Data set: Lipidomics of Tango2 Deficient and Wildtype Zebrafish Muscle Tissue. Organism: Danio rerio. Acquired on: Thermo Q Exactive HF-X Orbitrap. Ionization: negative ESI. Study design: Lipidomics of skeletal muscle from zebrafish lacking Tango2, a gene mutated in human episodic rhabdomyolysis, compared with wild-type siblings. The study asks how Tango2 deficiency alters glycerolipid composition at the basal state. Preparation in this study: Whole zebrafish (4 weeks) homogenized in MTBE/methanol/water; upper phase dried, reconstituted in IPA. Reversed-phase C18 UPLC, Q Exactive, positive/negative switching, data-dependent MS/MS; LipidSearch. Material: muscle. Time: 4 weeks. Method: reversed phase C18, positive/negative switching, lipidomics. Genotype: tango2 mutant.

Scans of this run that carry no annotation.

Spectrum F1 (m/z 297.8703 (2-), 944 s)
strong (>30%): 219.8455 261.8929
medium (5-30%): 134.8941 219.4621 246.8694 260.8852
weak (<5%): 60.5744 60.5775 63.7040 112.9848 125.8727 169.2402 184.8783 202.8875 210.8938 224.9091 228.9037 242.9203 244.9354 255.3856 259.8980 297.8719

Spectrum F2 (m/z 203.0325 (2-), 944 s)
strong (>30%): 159.0423 160.8922 203.0323
medium (5-30%): 161.8936 166.8328
weak (<5%): 99.9248 116.9278 116.9950 123.8771 143.8646 144.8974 154.9929 159.8541 159.8936 160.0454 165.8360 182.9871 219.4640

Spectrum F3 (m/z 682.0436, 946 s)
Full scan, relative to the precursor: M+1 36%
strong (>30%): 213.0144 453.0338 682.0431
medium (5-30%): 143.0110 215.9740 216.0007 239.0110 650.0530
weak (<5%): 61.0538 83.0491 87.9877 229.0114 238.0966

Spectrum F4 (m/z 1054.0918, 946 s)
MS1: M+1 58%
strong (>30%): 1054.0870
medium (5-30%): 184.1786 200.1647 603.4351 625.7864 702.1788

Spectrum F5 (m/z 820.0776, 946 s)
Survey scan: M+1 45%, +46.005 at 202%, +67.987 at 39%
strong (>30%): 217.0345 820.0795
medium (5-30%): 115.0260 362.6577 397.3496

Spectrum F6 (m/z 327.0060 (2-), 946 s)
strong (>30%): 327.0060
medium (5-30%): 217.0247 286.9912 307.0014
weak (<5%): 60.6704 68.0003 69.6870 70.8562 167.3931 199.8522 238.9907 239.0140 240.9903 242.9873 243.2096 247.0022 267.0112 278.9857 345.5032

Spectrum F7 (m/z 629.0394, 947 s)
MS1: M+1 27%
strong (>30%): 629.0399
weak (<5%): 58.9303 82.9065 200.0100 316.7394 609.0343

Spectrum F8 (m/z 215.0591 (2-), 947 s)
strong (>30%): 125.8725 182.8591 194.9881
medium (5-30%): 116.9954 126.8806 128.9952 153.1287 157.8629 159.0425 166.9925 195.0076 197.1187 219.1174
weak (<5%): 60.5413 60.5856 122.8942 125.0963 128.2217 169.2646 170.9457 175.0005 219.1425

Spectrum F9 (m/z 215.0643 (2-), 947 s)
strong (>30%): 125.8725 182.8593 194.9875
medium (5-30%): 60.9377 116.9951 122.8938 126.8804 128.9953 153.1281 157.8623 159.0426 166.9922 167.0080 175.0004 186.8969 195.0066 197.1169
weak (<5%): 55.5131 59.0131 100.0377 109.5463 233.8844

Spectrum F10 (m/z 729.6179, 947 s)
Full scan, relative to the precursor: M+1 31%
strong (>30%): 60.9341 60.9374 522.1091 528.5385 637.1205

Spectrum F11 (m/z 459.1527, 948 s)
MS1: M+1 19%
strong (>30%): 245.0911 459.1530
weak (<5%): 57.0083 73.0395 136.0423 151.9522 218.9859 378.9871 398.9991 418.9841 438.9807

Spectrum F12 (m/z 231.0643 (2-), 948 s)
strong (>30%): 159.0424 175.9416 231.0640
medium (5-30%): 84.9379 99.9250 100.9327 115.9202 116.9278 127.8695 129.9360 142.9436 143.9514 144.9225 156.8942 167.0674 182.9874 186.9343 187.0740 187.9419 190.9930 211.0005 218.0437

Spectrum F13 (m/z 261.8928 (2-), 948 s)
strong (>30%): 160.8417 219.8456 246.8691 261.8932
medium (5-30%): 99.9247 153.8679 162.8398 202.8881 210.8928 220.8537 223.8401 224.9086 225.7989 228.9035 242.9189 243.8102
weak (<5%): 60.9374 60.9404 107.0105 109.6337 184.8767 225.8362

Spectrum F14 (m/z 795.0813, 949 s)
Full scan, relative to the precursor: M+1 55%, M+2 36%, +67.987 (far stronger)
strong (>30%): 60.9348 60.9380 702.0872 795.0796
medium (5-30%): 246.7393 424.3883 532.8429

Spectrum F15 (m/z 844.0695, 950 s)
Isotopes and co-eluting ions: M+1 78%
strong (>30%): 60.5875 219.0121
medium (5-30%): 82.5071 87.1474 120.2287 126.6217

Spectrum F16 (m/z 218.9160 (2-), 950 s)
strong (>30%): 160.8416 174.9902 198.9811
medium (5-30%): 50.1774 60.9404 61.9875 71.3597 129.8668 132.9899 142.8972 154.9920 157.8847 158.8928 159.8934 170.9876 175.0379 178.9926 184.8763 186.8878 190.9943 199.0007 201.8354

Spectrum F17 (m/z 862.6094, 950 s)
strong (>30%): 60.9371 60.9404 213.0142 301.7059 486.9696 544.9150 669.2454 702.3359 702.4515

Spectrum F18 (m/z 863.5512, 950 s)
strong (>30%): 213.0147 215.9387 215.9648
medium (5-30%): 85.8979 91.9569 95.0725 288.1097 311.0374 414.8518

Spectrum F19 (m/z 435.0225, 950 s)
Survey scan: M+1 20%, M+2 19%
strong (>30%): 435.0236
weak (<5%): 215.9400 215.9650 233.0078 327.0070 347.0120 354.9861 374.9958 395.0000 415.0211

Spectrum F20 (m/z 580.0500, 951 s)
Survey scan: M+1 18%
strong (>30%): 580.0505
medium (5-30%): 367.0352
weak (<5%): 174.2237 218.9876 219.0129 444.8048 491.0457 559.0368 560.0444

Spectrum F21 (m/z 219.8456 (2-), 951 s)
strong (>30%): 219.8455
medium (5-30%): 160.8416
weak (<5%): 60.5875 125.8722 129.8665 143.8983 158.8854 159.8943 175.9941 184.8756 187.8890 201.8349 201.8795 202.8868

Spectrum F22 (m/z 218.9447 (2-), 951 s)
strong (>30%): 160.8417 174.9898
medium (5-30%): 61.9876 127.8697 129.8666 130.8880 132.9899 142.8976 143.8982 154.9924 157.8850 158.8923 159.8939 170.9876 175.0389 178.9926 179.0087 187.8895 190.9933 198.9818 198.9998 201.8355

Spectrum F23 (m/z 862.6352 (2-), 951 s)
strong (>30%): 60.9450 213.0143 246.3072 400.9747 435.0304 710.3576 738.5097 781.0260
medium (5-30%): 63.6953 64.1362 64.7201 111.6060 143.6777 431.9937 755.8927

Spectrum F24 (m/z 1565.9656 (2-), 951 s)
strong (>30%): 131.2073 164.3708 245.6066 301.6494 528.1642 563.0480 710.4550

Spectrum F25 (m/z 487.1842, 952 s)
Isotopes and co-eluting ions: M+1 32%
strong (>30%): 73.0398 259.1069 487.1844
medium (5-30%): 85.0398 173.0584
weak (<5%): 60.9406 61.9130 134.8531 190.0895 197.9248 301.1192 406.9895

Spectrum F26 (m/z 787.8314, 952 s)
strong (>30%): 219.1158 787.8309
medium (5-30%): 283.2671 457.2320 755.1790

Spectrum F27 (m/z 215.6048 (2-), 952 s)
strong (>30%): 125.8725
medium (5-30%): 126.8799 157.8625 166.9924 182.8589 194.9873
weak (<5%): 60.9377 60.9411 99.9246 115.9202 116.9949 122.8934 127.8694 128.9950 153.1279 159.0421 167.0120 170.8706 195.0075 197.1185 201.8660 229.4908

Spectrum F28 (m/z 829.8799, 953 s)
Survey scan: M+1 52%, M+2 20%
strong (>30%): 829.8784
medium (5-30%): 119.8415 162.0186 416.8443 728.8162

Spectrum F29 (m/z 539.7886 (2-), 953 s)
strong (>30%): 102.9478 146.9379 174.8783 190.9280 215.3202 215.3465 280.8691
medium (5-30%): 60.8519 67.1526 99.5434 118.9426 144.1695 162.9325 174.4678 187.9412 218.8688 235.9270 236.8790 352.8574 479.0062 520.0145

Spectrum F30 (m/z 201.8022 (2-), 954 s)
strong (>30%): 159.8934 164.8358 166.8328 201.8021
weak (<5%): 141.8675 158.8926 219.8459

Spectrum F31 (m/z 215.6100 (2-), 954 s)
strong (>30%): 125.8726
medium (5-30%): 126.8803 157.8628 166.9927 182.8607 194.9878
weak (<5%): 56.8450 57.9787 60.9370 72.7804 99.9250 116.9952 117.6755 122.8936 128.9948 153.1276 159.0424 170.8701 195.0066 197.1182 219.0983 223.5683

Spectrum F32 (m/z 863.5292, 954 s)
strong (>30%): 60.9404 67.0504 151.8221 213.0145 277.2524 435.0274 677.2035 701.3076

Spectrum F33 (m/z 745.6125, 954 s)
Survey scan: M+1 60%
strong (>30%): 60.9399 60.9428 88.0115 212.9516 301.7076 703.4719
medium (5-30%): 63.8895 157.9534 265.0995

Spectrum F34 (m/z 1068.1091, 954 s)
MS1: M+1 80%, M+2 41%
strong (>30%): 703.5521 1068.1010
medium (5-30%): 134.0498 164.0253 191.0978

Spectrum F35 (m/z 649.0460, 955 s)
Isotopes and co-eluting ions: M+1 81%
strong (>30%): 649.0461
medium (5-30%): 435.0226
weak (<5%): 60.9399 163.9174 194.1420 213.0156 347.0125 367.0187 387.0246 436.0282 518.7310 521.0169 580.0506 629.0380

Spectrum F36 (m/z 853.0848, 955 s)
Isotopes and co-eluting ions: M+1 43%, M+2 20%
strong (>30%): 60.9361 60.9393 702.0208 853.0849
medium (5-30%): 124.9208 375.1954 528.2490 702.1450

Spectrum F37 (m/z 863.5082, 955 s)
strong (>30%): 90.9543 147.9274 213.0158 620.4520

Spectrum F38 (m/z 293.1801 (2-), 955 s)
strong (>30%): 96.9593 293.1800
medium (5-30%): 272.9990
weak (<5%): 60.6181 60.9787 130.9919 151.7620 178.9923 218.1171 218.1427 219.7994 233.0028 242.9865 244.9845 252.9902 271.5744 301.6613

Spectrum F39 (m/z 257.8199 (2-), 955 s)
strong (>30%): 219.8456 221.8426
weak (<5%): 60.6158 99.9247 203.8317 218.1284 257.8190

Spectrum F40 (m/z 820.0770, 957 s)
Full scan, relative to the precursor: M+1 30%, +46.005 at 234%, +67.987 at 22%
strong (>30%): 60.9401 820.0768
medium (5-30%): 89.0743 90.0334 125.9116 164.0416 361.3424 633.8786 656.6087 686.8953 702.4390 777.9599

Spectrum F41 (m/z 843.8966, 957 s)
strong (>30%): 215.2600
medium (5-30%): 123.1007 302.1984 558.2493 843.8865

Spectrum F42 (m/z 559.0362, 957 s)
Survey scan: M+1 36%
strong (>30%): 559.0361
medium (5-30%): 215.2566
weak (<5%): 278.9398 362.8285 539.0220

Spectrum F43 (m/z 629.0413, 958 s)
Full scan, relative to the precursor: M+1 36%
strong (>30%): 629.0399
medium (5-30%): 219.1097
weak (<5%): 65.0946 135.9140 178.8387 521.0143 609.0332

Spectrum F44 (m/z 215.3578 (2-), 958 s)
strong (>30%): 125.8725 157.8627
medium (5-30%): 126.8801 166.9923 182.8590 194.9881 219.1192
weak (<5%): 55.0179 71.0391 99.9250 116.9953 127.8696 128.9951 153.1279 158.2792 159.0423 170.8708 186.8977 186.9980 190.6436 195.0068 197.1189

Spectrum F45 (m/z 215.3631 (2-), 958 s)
strong (>30%): 125.8725
medium (5-30%): 126.8809 157.8627 159.0424 166.9917 182.8591 194.9879 219.1024
weak (<5%): 59.0128 60.5853 62.5065 122.8935 125.4029 127.8701 128.9949 131.9084 153.1277 170.8704 171.1026 195.0065 197.1180 219.1278

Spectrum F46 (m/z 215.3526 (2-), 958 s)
strong (>30%): 125.8725
medium (5-30%): 126.8808 157.8626 166.9920 182.8598 194.9877 219.0924
weak (<5%): 57.4109 60.5841 80.8864 99.9250 116.9948 122.8934 123.9018 127.8702 128.9957 153.1278 159.0426 170.8705 171.1026 195.0064 197.1172

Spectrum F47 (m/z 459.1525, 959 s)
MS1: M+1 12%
strong (>30%): 245.0910 459.1522
weak (<5%): 88.9039 93.9200 122.1161 185.0591 222.8497 223.8547 276.8937 379.0006

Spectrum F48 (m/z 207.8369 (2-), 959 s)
strong (>30%): 125.8725 127.8696 162.8387 163.8466
medium (5-30%): 157.8627 159.8597 161.8849
weak (<5%): 60.9377 128.8783 164.8955 176.8586 207.8387

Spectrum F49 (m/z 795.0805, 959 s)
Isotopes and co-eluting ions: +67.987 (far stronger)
strong (>30%): 795.0826
medium (5-30%): 78.0503 189.9630 208.8873 213.0165 217.2045 487.8693 597.9564

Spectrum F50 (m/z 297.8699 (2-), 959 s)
strong (>30%): 219.8456 261.8929
medium (5-30%): 217.4343 246.8693 260.8851
weak (<5%): 60.6464 96.6932 112.9850 125.8722 134.8942 136.8914 144.8711 167.6246 202.8870 210.8921 220.8525 224.9087 228.9029 242.9187 258.8898 259.8979 297.8701

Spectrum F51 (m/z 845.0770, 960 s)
strong (>30%): 60.9377 70.0948 301.7077 555.3615 702.0611 845.0718

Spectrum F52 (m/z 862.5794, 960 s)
strong (>30%): 60.9374 60.9406 213.0144 301.7036 701.5988
medium (5-30%): 72.0410 616.2812

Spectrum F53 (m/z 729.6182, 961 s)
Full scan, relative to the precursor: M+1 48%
strong (>30%): 219.0249
medium (5-30%): 63.0238 78.0313 147.1669 183.0133 205.2194 464.0133 596.4688

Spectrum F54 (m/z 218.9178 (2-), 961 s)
strong (>30%): 160.8417 174.9893 198.9812
medium (5-30%): 60.5962 61.9874 129.8669 132.9896 142.8979 142.9922 143.8979 154.9921 158.8926 170.9870 172.8828 175.0387 178.9927 184.8770 190.9921 199.0004 201.8337 201.8793 202.8887

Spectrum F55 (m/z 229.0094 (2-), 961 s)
strong (>30%): 80.9159 229.0101
medium (5-30%): 99.9249 100.9251 125.8728 209.0028
weak (<5%): 92.9949 142.9921 157.8631 161.0018 178.9923 180.9906 181.0084 185.0578 186.8733 188.9972 196.9158 204.8843 211.1351 218.7493 246.8064 246.9328

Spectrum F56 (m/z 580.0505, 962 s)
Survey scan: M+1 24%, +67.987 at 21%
strong (>30%): 580.0505
medium (5-30%): 215.1723 367.0361
weak (<5%): 60.8876 60.8928 60.9389 60.9419 124.9302 215.1423 215.2095 215.2381 345.8621 491.0422 559.0333 560.0469

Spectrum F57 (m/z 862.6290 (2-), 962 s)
strong (>30%): 60.9457 81.9926 131.1246 205.9978 213.0148 333.8427 367.2539 445.4245 485.2348 710.9434 711.0843

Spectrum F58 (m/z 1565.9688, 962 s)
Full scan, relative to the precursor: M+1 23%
strong (>30%): 219.0124 219.0380 224.4999 361.5345 369.7302 487.3363 650.2404 812.5871 987.1432 1004.3431 1259.5662
medium (5-30%): 185.2889 211.7305 374.8615 428.9933 489.5890

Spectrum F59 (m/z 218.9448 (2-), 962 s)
strong (>30%): 160.8417 174.9897 199.0003
medium (5-30%): 60.5880 129.8673 132.9902 142.8979 142.9921 143.8981 154.9929 157.8849 158.8926 159.8933 170.9873 172.8836 175.0382 178.9927 184.8767 190.9928 198.9821 201.8355 201.8814

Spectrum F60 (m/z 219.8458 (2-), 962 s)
strong (>30%): 219.8456
medium (5-30%): 160.8417
weak (<5%): 60.5872 129.8665 143.8982 158.8855 159.8943 160.8920 161.8562 166.8663 177.9025 184.8764 187.8886 201.8345 201.8804 202.8864
